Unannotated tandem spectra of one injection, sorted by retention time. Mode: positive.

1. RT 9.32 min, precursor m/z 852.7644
<MZ>195.0363 535.4703 537.4878 549.4868 551.4994 561.4862 563.5023 565.5122 575.5023 577.5140 579.4935 817.7258 835.7345 852.7567</MZ>
<intensity>0.98 0.35 0.09 0.30 0.16 0.30 0.97 0.13 0.17 0.33 0.14 0.23 0.21 1.00</intensity>

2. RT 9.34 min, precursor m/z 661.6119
<MZ>252.2672 264.2677 265.2720 280.3018 281.3049 292.3005 293.3044 310.3099 311.3141 369.3603 388.3676 631.6559 643.6527 659.5115</MZ>
<intensity>0.05 0.24 0.19 0.09 0.10 1.00 0.95 0.28 0.18 0.10 0.15 0.13 0.62 0.07</intensity>

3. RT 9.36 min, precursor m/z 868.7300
<MZ>549.4855 550.4902 551.4932 552.5051 553.5082 575.5024 576.5059 577.5117 578.5222 579.5231 604.5384 605.5405 833.7468 851.7576</MZ>
<intensity>0.39 0.84 0.90 0.11 0.12 0.20 0.55 0.91 0.88 1.00 0.05 0.06 0.67 0.55</intensity>

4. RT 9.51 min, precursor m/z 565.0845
<MZ>116.9685 195.0362 268.9500 282.2776 310.3108 310.9992 329.0085 353.0443 371.0554 565.0839</MZ>
<intensity>0.04 0.27 0.03 0.02 0.03 0.05 0.14 0.03 1.00 0.09</intensity>

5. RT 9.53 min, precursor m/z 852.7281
<MZ>313.2737 523.4680 537.4847 549.4841 551.5015 553.4457 563.5029 565.5007 577.5181 579.4973 591.5311 593.5125 607.5284 835.7109</MZ>
<intensity>0.04 0.04 0.11 0.05 0.43 0.11 0.27 0.30 0.67 1.00 0.10 0.09 0.07 0.21</intensity>

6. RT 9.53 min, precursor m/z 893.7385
<MZ>575.5035 576.5068 577.5185 578.5224 593.5084 594.5147 602.5245 603.5338 604.5382 619.5272 620.5324 840.7471 858.7623 876.7714</MZ>
<intensity>0.46 0.84 0.12 0.22 0.11 0.15 0.09 0.48 1.00 0.04 0.10 0.04 0.55 0.21</intensity>

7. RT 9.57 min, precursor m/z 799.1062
<MZ>217.0179 393.0373 411.0471 587.0685 605.0747 799.0986</MZ>
<intensity>0.58 0.03 1.00 0.04 0.34 0.18</intensity>

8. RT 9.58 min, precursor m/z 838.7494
<MZ>493.4239 523.4694 537.4492 547.4741 551.5031 565.4819 575.5010 579.5288 593.5116 821.7188 838.7415</MZ>
<intensity>0.05 0.08 0.09 0.02 0.55 1.00 0.02 0.08 0.07 0.08 0.83</intensity>

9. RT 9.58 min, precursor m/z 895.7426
<MZ>575.5042 576.5054 577.5176 578.5218 595.5229 596.5244 603.5335 604.5373 605.5441 606.5483 613.4787 860.7754 878.7859 895.7323</MZ>
<intensity>0.01 0.03 0.12 0.21 0.01 0.01 0.04 0.08 0.02 0.04 0.02 0.08 0.06 1.00</intensity>

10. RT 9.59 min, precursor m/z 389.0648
<MZ>116.9689 134.9792 152.9893 195.0370 371.0565 389.0674</MZ>
<intensity>0.31 0.05 0.02 1.00 0.18 0.05</intensity>

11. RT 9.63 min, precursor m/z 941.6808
<MZ>116.9695 195.0368 578.5243 601.5242 603.5407 604.5437 617.5161 618.5197 628.5442 641.5156 642.5217 906.7661 924.7761 941.6738</MZ>
<intensity>0.05 1.00 0.04 0.03 0.08 0.14 0.04 0.08 0.05 0.06 0.15 0.15 0.16 0.35</intensity>

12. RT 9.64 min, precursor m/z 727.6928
<MZ>453.3952 454.3963 467.4095 468.4139 481.4247 482.4287 495.4365 496.4436 509.4568 510.4595 523.4766 524.4750 538.4954 692.6517</MZ>
<intensity>0.46 0.72 0.24 0.42 0.46 1.00 0.16 0.45 0.28 0.71 0.16 0.44 0.25 0.73</intensity>

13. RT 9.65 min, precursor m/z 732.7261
<MZ>184.0736 195.0359 336.3672 346.3463 348.3624 366.3727 369.3543 374.3818 591.5355 696.7029 714.7107 729.6265 732.7175</MZ>
<intensity>0.84 0.04 0.03 0.06 0.28 0.04 0.06 0.03 0.02 0.09 1.00 0.02 0.19</intensity>

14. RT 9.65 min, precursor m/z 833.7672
<MZ>59.0632 184.0739 195.0377 309.2792 534.4893 536.5027 551.5048 560.5051 562.5179 579.5306 816.7438</MZ>
<intensity>0.06 0.03 0.02 0.02 1.00 0.04 0.02 0.04 0.06 0.02 0.72</intensity>

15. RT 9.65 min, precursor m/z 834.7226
<MZ>88.0766 313.2744 521.4559 523.4741 534.4862 535.4902 547.4718 549.4879 551.5040 561.4529 575.5041 577.5225 817.7426 834.7211</MZ>
<intensity>0.03 0.03 0.14 0.11 0.10 0.20 0.07 0.69 0.10 0.03 0.06 0.10 0.22 1.00</intensity>

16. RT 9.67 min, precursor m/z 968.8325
<MZ>116.9691 195.0368 196.0399 603.5341 617.5131 627.5303 629.5483 653.5505 669.5407 774.6044 883.7320 933.7905 951.7982 968.8184</MZ>
<intensity>0.06 1.00 0.12 0.05 0.03 0.03 0.04 0.03 0.05 0.07 0.03 0.22 0.08 0.90</intensity>

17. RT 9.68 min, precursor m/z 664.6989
<MZ>268.3015 282.2800 296.3323 299.3071 309.3270 310.3116 314.3453 327.3374 339.2920 368.3893 549.4939 565.5651 646.6860 664.6945</MZ>
<intensity>0.02 0.02 0.17 0.02 0.01 0.03 0.03 0.03 0.02 0.06 0.01 0.25 0.21 1.00</intensity>

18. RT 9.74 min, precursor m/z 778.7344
<MZ>479.4095 481.4250 493.4255 505.4254 507.4400 519.4404 521.4562 522.5248 533.4564 535.4717 547.4715 561.4875 563.5017 575.5026</MZ>
<intensity>0.42 0.11 0.31 0.11 1.00 0.23 0.27 0.11 0.27 0.42 0.37 0.26 0.08 0.22</intensity>

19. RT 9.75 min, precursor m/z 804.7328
<MZ>505.4255 507.4411 519.4412 522.5245 533.4568 535.4706 545.4569 547.4722 549.4874 561.4875 573.4877 575.5020 786.7670 787.6812</MZ>
<intensity>0.24 0.36 0.40 0.20 1.00 0.13 0.08 0.34 0.06 0.48 0.27 0.11 0.11 0.10</intensity>

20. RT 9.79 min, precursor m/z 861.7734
<MZ>313.2758 547.4711 548.4774 549.4864 550.4923 551.5038 552.5057 574.4942 575.5069 576.5062 577.5212 578.5228 826.7033 844.7106</MZ>
<intensity>0.13 0.13 0.19 0.49 1.00 0.17 0.28 0.14 0.12 0.34 0.36 0.88 0.15 0.50</intensity>

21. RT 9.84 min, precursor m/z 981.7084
<MZ>116.9689 184.0741 195.0367 745.6346 771.6494 786.5975 787.6070 823.6816 899.6973 899.7344 923.7635 946.7796 964.8074 981.7046</MZ>
<intensity>0.05 0.03 0.96 0.03 0.03 0.04 0.33 0.03 0.04 0.02 0.04 0.04 0.04 1.00</intensity>

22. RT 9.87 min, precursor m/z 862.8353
<MZ>88.0773 313.2757 547.4719 549.4890 551.5052 562.5226 563.4670 563.5179 575.5035 577.5193 589.4822 591.5009 603.5349 845.7465</MZ>
<intensity>0.20 0.04 0.06 0.48 0.05 0.05 0.08 0.10 1.00 0.86 0.06 0.05 0.35 0.21</intensity>

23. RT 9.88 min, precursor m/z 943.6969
<MZ>116.9680 195.0368 597.4887 598.4881 603.5366 604.5414 619.5293 620.5362 621.4926 622.4920 643.5279 644.5318 908.7806 926.7899</MZ>
<intensity>0.06 1.00 0.07 0.09 0.06 0.06 0.09 0.09 0.05 0.08 0.05 0.12 0.08 0.21</intensity>

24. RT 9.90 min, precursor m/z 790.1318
<MZ>184.0740 185.0766 481.4279 495.4306 509.4538 509.4783 517.4299 519.4434 521.4556 523.4670 523.4933 547.4722 549.4914 551.5040</MZ>
<intensity>1.00 0.14 0.18 0.09 0.19 0.11 0.14 0.30 0.77 0.34 0.08 0.41 0.11 0.12</intensity>

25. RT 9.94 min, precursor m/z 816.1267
<MZ>184.0732 493.4214 509.4546 517.4245 519.4375 521.4604 543.4413 545.4545 547.4720 549.4857 573.4835 575.5038 577.5192 799.6792</MZ>
<intensity>0.35 0.08 0.07 0.08 0.08 0.12 0.14 0.31 1.00 0.39 0.17 0.09 0.08 0.07</intensity>

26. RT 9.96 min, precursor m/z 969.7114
<MZ>116.9684 195.0365 621.4892 622.4879 623.5023 624.5052 696.5098 952.7691</MZ>
<intensity>0.05 1.00 0.02 0.03 0.11 0.21 0.03 0.07</intensity>

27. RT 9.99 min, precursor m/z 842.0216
<MZ>184.0715 519.4398 521.4575 543.4357 545.4599 547.4670 571.4729 573.4850 575.5074 577.5123 601.5256 824.7347 825.6865 840.0423</MZ>
<intensity>0.26 0.27 0.10 0.11 0.11 0.18 0.17 1.00 0.18 0.07 0.09 0.09 0.08 0.06</intensity>

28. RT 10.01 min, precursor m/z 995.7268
<MZ>116.9685 195.0364 649.5185 650.5201 696.5005 978.7584</MZ>
<intensity>0.05 1.00 0.15 0.27 0.03 0.05</intensity>

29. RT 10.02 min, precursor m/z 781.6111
<MZ>482.4286 496.4448 507.4424 508.4452 509.4574 510.4606 521.4567 522.4606 524.4755 535.4719 536.4756 538.4925 550.4897 564.5065</MZ>
<intensity>0.29 0.37 0.43 0.77 0.51 1.00 0.32 0.63 0.34 0.40 0.87 0.37 0.41 0.41</intensity>

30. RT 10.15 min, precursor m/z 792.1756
<MZ>184.0690 493.4046 493.4216 519.4285 519.4483 521.4651 547.4799 547.4987 549.4805 577.5370 651.5327</MZ>
<intensity>0.11 0.09 0.29 0.14 0.25 1.00 0.36 0.05 0.10 0.20 0.51</intensity>

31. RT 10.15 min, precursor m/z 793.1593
<MZ>493.4324 495.4382 519.4308 519.4583 521.4532 523.4760 547.4825 548.4686 549.4894 551.4905 551.5253 577.5234 652.5292</MZ>
<intensity>0.47 0.10 0.16 0.16 1.00 0.40 0.05 0.33 0.52 0.11 0.06 0.11 0.39</intensity>

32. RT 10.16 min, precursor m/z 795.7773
<MZ>313.2755 494.4311 495.4411 496.4448 521.4562 522.4589 523.4713 524.4738 549.4879 550.4902 551.5037 552.5071 577.5189 578.5222</MZ>
<intensity>0.05 0.05 0.26 0.41 0.63 0.97 0.63 1.00 0.52 0.95 0.12 0.28 0.13 0.37</intensity>

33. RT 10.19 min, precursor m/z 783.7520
<MZ>481.4270 482.4288 495.4386 496.4449 509.4580 510.4613 523.4736 524.4771 537.4899 538.4926 551.5061 552.5078 565.5209 566.5214</MZ>
<intensity>0.02 0.04 0.08 0.13 0.55 1.00 0.28 0.58 0.33 0.71 0.14 0.36 0.04 0.11</intensity>

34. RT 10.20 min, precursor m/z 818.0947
<MZ>184.0735 313.2712 509.4603 521.4587 523.4639 535.4708 537.4899 545.4601 547.4813 549.4874 563.5042 565.5144 577.5193 578.5299</MZ>
<intensity>0.26 0.17 0.86 0.40 0.33 0.92 0.77 0.09 0.12 1.00 0.83 0.07 0.72 0.21</intensity>

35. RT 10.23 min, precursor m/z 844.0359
<MZ>184.0722 250.2454 544.5315 544.5546 549.4797 551.5161 557.4432 572.5660 575.5060 577.5157 601.5135 780.8022 813.6843 813.7186</MZ>
<intensity>1.00 0.15 0.16 0.42 0.16 0.16 0.22 0.22 0.63 0.17 0.23 0.13 0.93 0.30</intensity>

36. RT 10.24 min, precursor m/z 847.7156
<MZ>547.4683 548.4717 549.4840 550.4866 573.4857 574.4881 575.4985 576.5012 577.5162 578.5183 602.5206 603.5324 604.5349 830.7280</MZ>
<intensity>0.61 0.74 0.54 0.67 0.30 0.49 0.82 1.00 0.14 0.25 0.29 0.19 0.40 0.26</intensity>

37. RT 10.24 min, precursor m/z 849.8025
<MZ>548.4760 549.4808 550.4866 551.4950 552.4974 574.4904 575.4983 576.5049 577.5106 578.5137 604.5343 605.5414 606.5444 832.7337</MZ>
<intensity>0.34 0.60 0.66 0.46 0.33 0.14 0.35 0.71 1.00 0.87 0.17 0.16 0.15 0.17</intensity>

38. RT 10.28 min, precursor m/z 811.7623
<MZ>511.4654 512.4678 524.4719 525.4796 536.4776 537.4788 538.4839 539.4955 540.4980 550.4893 551.4943 552.5001 565.5132 566.5127</MZ>
<intensity>0.23 0.19 0.24 0.28 0.37 0.92 1.00 0.71 0.50 0.24 0.48 0.58 0.38 0.36</intensity>

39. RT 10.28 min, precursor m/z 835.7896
<MZ>535.4733 536.4760 538.4937 548.4775 549.4888 550.4914 561.4890 562.4922 563.5037 564.5056 575.5050 576.5078 578.5234 590.5246</MZ>
<intensity>0.60 0.82 0.19 0.23 0.53 0.77 0.41 0.67 0.72 1.00 0.35 0.61 0.29 0.37</intensity>

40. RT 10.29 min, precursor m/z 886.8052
<MZ>561.4872 562.4911 563.4980 573.4908 575.5044 576.5075 577.5096 587.5032 589.5186 599.5010 601.5184 603.5314 615.5331 869.7561</MZ>
<intensity>0.17 0.13 0.17 0.08 0.39 0.17 0.19 1.00 0.73 0.07 0.63 0.13 0.47 0.33</intensity>

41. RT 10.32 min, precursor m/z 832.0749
<MZ>239.2353 265.2537 313.2770 521.4564 523.4709 535.4760 549.4837 551.5012 563.4996 575.4980 577.5167 591.5253 603.5308 822.7643</MZ>
<intensity>0.18 0.07 0.08 0.17 0.78 0.08 1.00 0.67 0.16 0.14 0.86 0.09 0.08 0.08</intensity>

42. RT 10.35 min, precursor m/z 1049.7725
<MZ>116.9685 195.0374 854.7393 855.7379 877.7101 1049.7627</MZ>
<intensity>0.05 1.00 0.05 0.20 0.02 0.83</intensity>

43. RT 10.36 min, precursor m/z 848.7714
<MZ>237.2220 265.2532 313.2745 339.2904 547.4710 549.4836 551.0232 551.5100 575.4988 577.5140 603.5304 831.7394 846.0473 848.7618</MZ>
<intensity>0.05 0.08 0.04 0.05 0.11 1.00 0.09 0.05 0.82 0.89 0.62 0.20 0.06 0.42</intensity>

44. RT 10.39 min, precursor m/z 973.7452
<MZ>116.9685 195.0371 575.5077 627.5361 628.5410 650.5172 652.5347 879.7432 891.7367 913.7235 913.7474 914.7562 956.7850 970.6584</MZ>
<intensity>0.09 1.00 0.15 0.19 0.27 0.12 0.06 0.08 0.14 0.06 0.11 0.13 0.14 0.10</intensity>

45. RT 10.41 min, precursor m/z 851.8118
<MZ>549.4865 550.4916 551.4951 552.4985 553.5096 576.5074 577.5114 578.5175 579.5258 580.5289 604.5400 605.5417 606.5455 834.7545</MZ>
<intensity>0.17 0.61 1.00 0.76 0.08 0.37 0.79 0.99 0.86 0.72 0.08 0.18 0.19 0.10</intensity>

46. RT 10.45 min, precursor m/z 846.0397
<MZ>509.4724 523.4553 523.4846 537.4866 551.5018 563.5038 565.5026 565.5397 574.4927 575.5021 576.5181 579.5488 591.5389 603.5259</MZ>
<intensity>0.11 0.15 0.21 1.00 0.64 0.58 0.11 0.18 0.16 0.20 0.12 0.13 0.25 0.28</intensity>

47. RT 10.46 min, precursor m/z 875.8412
<MZ>339.2905 340.2945 549.4883 550.4913 575.4998 576.5034 577.5163 578.5184 601.5179 602.5204 603.5316 604.5339 858.7610 872.9810</MZ>
<intensity>0.13 0.09 0.11 0.18 0.84 1.00 0.49 0.61 0.34 0.52 0.62 0.84 0.33 0.07</intensity>

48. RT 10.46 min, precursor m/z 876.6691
<MZ>340.2939 550.4914 551.4950 575.5032 576.5060 577.5096 578.5215 579.5252 601.5191 602.5223 603.5289 604.5377 605.5406 859.7657</MZ>
<intensity>0.06 0.08 0.07 0.43 1.00 0.99 0.48 0.46 0.09 0.30 0.52 0.67 0.71 0.20</intensity>

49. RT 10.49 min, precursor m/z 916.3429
<MZ>59.0632 563.4984 575.5005 577.5164 589.5132 591.5296 603.5320 610.8721 611.8792 612.8849 613.8884 614.8936 916.3367</MZ>
<intensity>0.03 0.02 0.02 0.02 0.02 0.02 0.02 0.05 0.55 0.51 0.20 0.02 1.00</intensity>

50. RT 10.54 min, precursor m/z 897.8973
<MZ>88.0788 265.2563 339.2941 563.5027 575.5031 577.5195 589.5173 591.5333 601.5182 603.5325 615.5311 617.5471 629.5417 871.7872</MZ>
<intensity>0.11 0.12 0.21 0.29 0.43 0.44 1.00 0.46 0.37 0.93 0.50 0.36 0.19 0.11</intensity>

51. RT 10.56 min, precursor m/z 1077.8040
<MZ>116.9693 195.0371 882.7526 883.7641 1077.8000</MZ>
<intensity>0.06 1.00 0.03 0.13 0.89</intensity>

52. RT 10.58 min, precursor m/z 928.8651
<MZ>271.2425 289.2518 290.2570 339.2898 340.2933 603.5342 604.5377 605.5416 627.5336 628.5388 629.5421 631.5543 893.7833 911.7960</MZ>
<intensity>0.05 0.08 0.07 0.12 0.12 0.40 0.97 1.00 0.18 0.52 0.59 0.06 0.08 0.37</intensity>

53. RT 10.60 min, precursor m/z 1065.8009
<MZ>116.9685 184.0721 195.0362 578.5175 603.5453 850.7698 871.7088 877.8083 881.7357 907.7318 907.7616 907.7916 1048.7725 1065.7854</MZ>
<intensity>0.06 0.05 1.00 0.04 0.13 0.05 0.12 0.18 0.10 0.07 0.21 0.13 0.06 0.96</intensity>

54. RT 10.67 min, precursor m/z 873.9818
<MZ>184.0728 550.4928 573.4774 574.4982 575.5033 576.4973 591.5366 600.6303 602.5274 603.5344 604.5346 856.7532 856.8369 870.8886</MZ>
<intensity>0.22 0.12 0.15 0.14 0.18 0.22 1.00 0.10 0.19 0.53 0.27 0.18 0.11 0.13</intensity>

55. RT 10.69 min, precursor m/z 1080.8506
<MZ>116.9681 195.0362 196.0393</MZ>
<intensity>0.05 1.00 0.11</intensity>

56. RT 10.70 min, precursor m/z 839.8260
<MZ>537.4879 538.4920 551.5046 552.5071 565.5197 566.5226 579.5346 580.5383 593.5486 594.5543</MZ>
<intensity>0.16 0.28 0.30 0.56 0.52 1.00 0.10 0.23 0.02 0.06</intensity>

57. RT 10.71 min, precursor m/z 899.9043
<MZ>265.2555 563.4977 575.5030 576.5062 577.5165 589.5237 591.5330 600.6081 603.5315 605.5497 617.5515 619.5619 631.5539 899.8928</MZ>
<intensity>0.17 0.18 0.35 0.27 0.53 0.29 1.00 0.24 0.92 0.45 0.77 0.24 0.17 0.37</intensity>

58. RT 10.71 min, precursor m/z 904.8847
<MZ>577.5151 578.5219 579.5254 602.5222 603.5322 604.5355 605.5388 606.5543 607.5555 630.5529 631.5572 632.5690 633.5714 887.7959</MZ>
<intensity>0.11 0.20 0.20 0.12 0.54 1.00 0.99 0.16 0.17 0.15 0.20 0.05 0.07 0.20</intensity>

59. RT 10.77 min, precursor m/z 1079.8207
<MZ>116.9672 184.0752 195.0365 884.7757 885.7798 921.7952 1079.8180</MZ>
<intensity>0.05 0.03 1.00 0.04 0.11 0.02 0.82</intensity>

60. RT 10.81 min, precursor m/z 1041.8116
<MZ>116.9683 195.0363 605.5535 606.5629 653.5418 681.5709 853.8403 857.7461 879.8193 883.7752 909.7750 935.7874 935.8220 959.8071</MZ>
<intensity>0.02 0.79 0.03 0.05 0.03 0.03 0.04 0.07 0.02 1.00 0.03 0.02 0.02 0.42</intensity>

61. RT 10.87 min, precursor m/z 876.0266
<MZ>237.2216 339.2972 552.5231 574.4893 575.5076 576.5067 577.5232 578.5221 593.5603 602.5179 603.5419 604.5369 858.7446 858.7968</MZ>
<intensity>0.04 0.07 0.05 0.04 0.53 1.00 0.19 0.21 0.06 0.18 0.23 0.53 0.06 0.05</intensity>

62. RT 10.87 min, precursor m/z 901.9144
<MZ>184.0723 576.5010 577.5199 578.5219 601.5223 601.5604 602.5219 603.5300 604.5352 627.5419 628.5354 630.5510 883.7701 884.7775</MZ>
<intensity>0.10 0.21 0.29 0.57 0.40 0.08 1.00 0.42 0.60 0.14 0.18 0.11 0.88 0.15</intensity>

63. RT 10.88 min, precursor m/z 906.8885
<MZ>577.5167 578.5234 579.5264 580.5376 581.5413 603.5338 604.5364 605.5416 606.5507 607.5541 632.5690 633.5731 635.5874 889.8121</MZ>
<intensity>0.10 0.21 0.22 0.07 0.07 0.32 0.73 0.93 1.00 0.99 0.19 0.24 0.07 0.14</intensity>

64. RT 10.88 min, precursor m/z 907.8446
<MZ>578.5209 579.5263 580.5306 603.5358 604.5385 605.5425 606.5493 607.5565 608.5597 632.5676 633.5720 634.5760 890.8143 907.8375</MZ>
<intensity>0.07 0.09 0.07 0.06 0.26 0.53 0.71 0.75 0.60 0.04 0.09 0.08 0.06 1.00</intensity>

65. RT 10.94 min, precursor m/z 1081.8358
<MZ>116.9685 195.0367 1081.8271</MZ>
<intensity>0.05 1.00 0.98</intensity>

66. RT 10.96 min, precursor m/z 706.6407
<MZ>135.1161 147.1177 161.1328 175.1493 184.0737 215.1805 243.2130 287.2775 301.2862 313.2911 369.3520 383.3671 689.6102 689.6400</MZ>
<intensity>0.03 0.03 0.03 0.02 0.09 0.03 0.03 0.04 0.06 0.04 1.00 0.37 0.04 0.04</intensity>

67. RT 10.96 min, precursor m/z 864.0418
<MZ>563.5037 563.5395 564.5239 575.5012 576.5006 578.5219 579.5352 589.5290 589.5598 590.5552 592.5309 592.5667 604.5380 846.7840</MZ>
<intensity>0.26 0.23 1.00 0.10 0.14 0.36 0.09 0.19 0.21 0.81 0.14 0.11 0.19 0.16</intensity>

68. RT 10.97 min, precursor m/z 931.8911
<MZ>579.5355 580.5384 603.5347 604.5376 605.5502 606.5535 608.5693 629.5505 630.5541 631.5660 632.5679 634.5850 658.5845 914.8258</MZ>
<intensity>0.13 0.20 0.32 0.56 0.34 0.58 0.21 0.37 0.67 0.59 1.00 0.16 0.26 0.30</intensity>

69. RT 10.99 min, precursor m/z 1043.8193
<MZ>116.9692 195.0363 885.7784 961.8121 1043.8119</MZ>
<intensity>0.06 1.00 0.03 0.12 0.95</intensity>

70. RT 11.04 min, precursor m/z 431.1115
<MZ>116.9685 134.9800 195.0366 237.0836 431.1140</MZ>
<intensity>0.20 0.04 0.78 1.00 0.06</intensity>

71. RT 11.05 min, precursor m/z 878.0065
<MZ>575.5027 576.5053 577.5184 578.5222 580.5361 603.5347 604.5377 605.5500 606.5502 860.7800</MZ>
<intensity>0.04 0.08 0.52 1.00 0.02 0.22 0.49 0.05 0.08 0.04</intensity>

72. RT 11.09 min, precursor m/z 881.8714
<MZ>267.2692 551.5031 552.5067 579.5322 580.5355 607.5644 608.5673 636.5998 879.0051</MZ>
<intensity>0.02 0.10 0.16 0.79 1.00 0.45 0.72 0.04 0.03</intensity>

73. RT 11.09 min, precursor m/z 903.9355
<MZ>577.5187 578.5206 603.5336 604.5372 606.5511 630.5550 886.7918</MZ>
<intensity>0.02 0.03 0.51 1.00 0.02 0.04 0.06</intensity>

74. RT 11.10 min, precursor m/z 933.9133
<MZ>577.5177 578.5209 603.5327 604.5359 605.5482 606.5503 631.5635 632.5663 633.5781 634.5803 659.5957 660.5986 662.6147 916.8386</MZ>
<intensity>0.23 0.33 0.45 0.62 0.46 0.64 0.45 0.67 0.73 1.00 0.22 0.45 0.31 0.18</intensity>

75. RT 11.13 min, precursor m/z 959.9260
<MZ>575.5040 576.5072 603.5341 604.5383 606.5538 632.5700 634.5847 658.5853 659.5956 660.5981 686.6164 687.6290 688.6309 942.8550</MZ>
<intensity>0.21 0.29 0.38 0.55 0.23 0.34 0.23 0.30 0.69 1.00 0.24 0.20 0.47 0.29</intensity>

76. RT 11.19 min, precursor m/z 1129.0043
<MZ>547.4715 549.4879 551.5029 573.4844 575.5011 577.5205 601.5196 603.5339 829.7286 831.7485 855.7449 857.7567 1111.9730 1129.0103</MZ>
<intensity>0.06 0.06 0.02 0.07 0.22 0.12 0.06 0.11 0.16 0.02 0.09 0.06 0.05 1.00</intensity>

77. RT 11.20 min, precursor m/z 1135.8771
<MZ>116.9688 195.0367 899.8060 941.8355 977.8436 989.8538 1135.8861</MZ>
<intensity>0.04 0.89 0.04 0.03 0.03 0.02 1.00</intensity>

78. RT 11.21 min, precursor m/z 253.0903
<MZ>59.0635 88.9383 114.9530 116.9689 134.9795 152.9897 193.0033 195.0374 253.0923</MZ>
<intensity>0.44 0.03 0.03 0.81 0.07 0.03 0.02 1.00 0.10</intensity>

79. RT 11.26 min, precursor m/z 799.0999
<MZ>217.0189 369.3526 370.3552 393.0377 411.0481 605.0752 799.1050</MZ>
<intensity>0.61 0.49 0.03 0.03 1.00 0.32 0.12</intensity>

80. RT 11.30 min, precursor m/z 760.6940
<MZ>184.0742 195.0362 301.2911 369.3514 383.3680 701.6170 743.6743 758.1252 758.1669</MZ>
<intensity>1.00 0.03 0.03 0.47 0.15 0.03 0.02 0.02 0.02</intensity>

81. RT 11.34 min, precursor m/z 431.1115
<MZ>116.9687 134.9794 195.0364 237.0836 431.1098</MZ>
<intensity>0.20 0.03 0.77 1.00 0.08</intensity>

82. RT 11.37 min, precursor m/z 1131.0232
<MZ>547.4710 549.4875 551.5005 575.4984 577.5140 601.5202 603.5316 605.5506 829.7278 831.7370 857.7543 966.8590 1113.9896 1131.0200</MZ>
<intensity>0.02 0.10 0.02 0.23 0.25 0.02 0.12 0.03 0.03 0.11 0.10 0.05 0.06 1.00</intensity>

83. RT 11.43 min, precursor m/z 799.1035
<MZ>217.0185 393.0375 411.0474 587.0635 605.0750 799.1041</MZ>
<intensity>0.59 0.03 1.00 0.04 0.31 0.15</intensity>

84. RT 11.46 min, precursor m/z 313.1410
<MZ>62.9857 91.0553 105.0266 121.0294 149.0230 205.0835 217.0207 226.9900 239.0734 267.0919 284.0958 295.0877 295.2704 296.1887</MZ>
<intensity>0.06 0.85 0.06 0.05 1.00 0.22 0.09 0.12 0.13 0.05 0.09 0.08 0.08 0.12</intensity>

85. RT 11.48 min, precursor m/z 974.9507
<MZ>563.5021 575.5019 577.5176 589.5177 591.5321 603.5329 661.6107 673.6100 675.6248 687.6260 689.6409 701.6417 703.6573 957.8796</MZ>
<intensity>0.13 0.21 0.24 0.34 0.13 0.29 0.10 0.11 1.00 0.14 0.43 0.31 0.34 0.09</intensity>

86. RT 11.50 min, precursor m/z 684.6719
<MZ>135.1155 147.1155 149.1393 179.1788 189.1639 203.1839 229.1958 259.2442 287.2749 301.2888 313.2906 369.3534 383.3687 684.6649</MZ>
<intensity>0.03 0.03 0.03 0.03 0.03 0.03 0.04 0.04 0.08 0.16 0.04 0.57 1.00 0.11</intensity>

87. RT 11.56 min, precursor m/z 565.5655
<MZ>116.9679 195.0372 268.9553 281.2964 282.2800 299.3047 309.3271 310.3120 310.9928 327.3346 329.0085 371.0546 372.0586 565.5627</MZ>
<intensity>0.04 0.24 0.03 0.11 0.31 0.08 0.11 0.30 0.03 0.12 0.08 0.67 0.06 1.00</intensity>

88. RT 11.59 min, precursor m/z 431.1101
<MZ>116.9686 134.9802 195.0364 237.0843 431.1122</MZ>
<intensity>0.20 0.04 0.72 1.00 0.09</intensity>

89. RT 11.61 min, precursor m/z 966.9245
<MZ>577.5141 579.5276 580.5300 581.5319 663.6228 664.6211 665.6334 666.6351 667.6361 689.6374 691.6548 692.6513 693.6569 966.9207</MZ>
<intensity>0.06 0.09 0.10 0.05 0.08 0.05 0.09 0.11 0.07 0.07 0.10 0.11 0.09 1.00</intensity>

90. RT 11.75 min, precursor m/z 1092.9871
<MZ>575.5004 577.5129 579.5349 603.5299 605.5455 715.6598 791.6892 793.7052 819.7199 821.7339 1007.8890 1010.8887 1075.9562 1092.9836</MZ>
<intensity>0.01 0.02 0.01 0.02 0.01 0.01 0.02 0.09 0.04 0.02 0.14 0.01 0.12 1.00</intensity>

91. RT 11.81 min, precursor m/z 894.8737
<MZ>551.5007 565.5173 579.5382 593.5403 593.5837 594.5434 595.5642 607.5966 621.6180 809.6050 829.6625 877.8475 877.8753</MZ>
<intensity>0.09 0.04 0.05 0.04 0.09 0.03 0.02 0.02 1.00 0.02 0.02 0.05 0.05</intensity>

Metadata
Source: Homo sapiens
Method: positive mode QTOF
Material: cultured liver cells
Strain: Huh-7
Study: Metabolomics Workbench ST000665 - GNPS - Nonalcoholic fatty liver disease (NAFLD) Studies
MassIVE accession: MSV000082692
